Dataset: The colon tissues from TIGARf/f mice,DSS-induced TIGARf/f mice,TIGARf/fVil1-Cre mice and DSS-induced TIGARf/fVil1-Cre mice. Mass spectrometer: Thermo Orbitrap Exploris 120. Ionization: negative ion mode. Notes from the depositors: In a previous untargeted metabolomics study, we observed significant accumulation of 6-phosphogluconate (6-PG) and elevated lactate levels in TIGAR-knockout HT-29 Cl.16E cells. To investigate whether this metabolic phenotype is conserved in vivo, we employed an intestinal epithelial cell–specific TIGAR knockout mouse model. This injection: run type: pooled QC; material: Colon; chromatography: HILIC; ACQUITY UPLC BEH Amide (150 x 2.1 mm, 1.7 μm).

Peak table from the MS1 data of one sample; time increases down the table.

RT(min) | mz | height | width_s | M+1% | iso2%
1.69 | 376.0757 | 2.8e5 | 5 | - | -
1.69 | 323.0762 | 2.2e5 | 3 | - | -
1.69 | 225.9945 | 2.1e5 | 46 | - | -
1.69 | 354.0938 | 1.4e5 | 5 | - | -
1.69 | 351.2323 | 1.3e5 | 63 | - | -
1.69 | 243.1965 | 1.3e5 | 7 | - | -
1.69 | 326.0508 | 1.2e5 | 2 | - | -
1.70 | 321.1683 | 1.1e5 | 6 | - | -
1.70 | 407.0390 | 1.0e5 | 6 | - | -
1.70 | 93.0207 | 9.3e5 | 4 | - | -
1.70 | 96.0203 | 3.1e5 | 4 | - | -
1.70 | 160.0375 | 2.3e5 | 4 | - | -
1.70 | 135.0424 | 2.3e5 | 4 | - | -
1.70 | 145.0268 | 2.1e5 | 5 | - | -
1.70 | 80.0016 | 1.8e5 | 9 | - | -
1.70 | 117.0208 | 1.4e5 | 16 | - | -
1.71 | 229.0618 | 2.7e5 | 13 | - | -
1.71 | 354.2434 | 1.9e5 | 7 | 34 | -
1.71 | 167.1441 | 1.1e5 | 46 | - | -
1.72 | 232.0808 | 1.1e6 | 4 | 6 | -
1.72 | 118.9696 | 1.3e5 | 31 | - | -
1.73 | 115.0765 | 5.7e5 | 3 | - | -
1.73 | 280.9787 | 1.0e5 | 28 | - | -
1.74 | 203.0870 | 3.8e5 | 23 | - | -
1.74 | 137.0105 | 1.4e5 | 4 | - | -
1.75 | 185.1183 | 2.4e5 | 5 | - | -
1.75 | 675.1330 | 2.1e5 | 9 | 45 | -
1.75 | 221.0061 | 1.3e5 | 4 | - | -
1.75 | 517.2863 | 1.3e5 | 5 | - | -
1.75 | 253.1059 | 1.0e5 | 4 | - | -
1.75 | 254.1398 | 1.0e5 | 58 | - | -
1.77 | 215.1652 | 1.0e5 | 6 | - | -
1.77 | 271.2279 | 6.9e5 | 3 | - | -
1.77 | 678.1073 | 1.2e5 | 7 | - | -
1.77 | 353.2307 | 1.0e5 | 4 | - | -
1.78 | 351.2172 | 2.9e5 | 3 | - | -
1.78 | 228.0779 | 2.0e5 | 12 | - | -
1.78 | 435.3590 | 1.4e5 | 40 | - | -
1.78 | 240.0151 | 1.1e5 | 7 | - | -
1.78 | 211.9194 | 1.1e5 | 41 | - | -
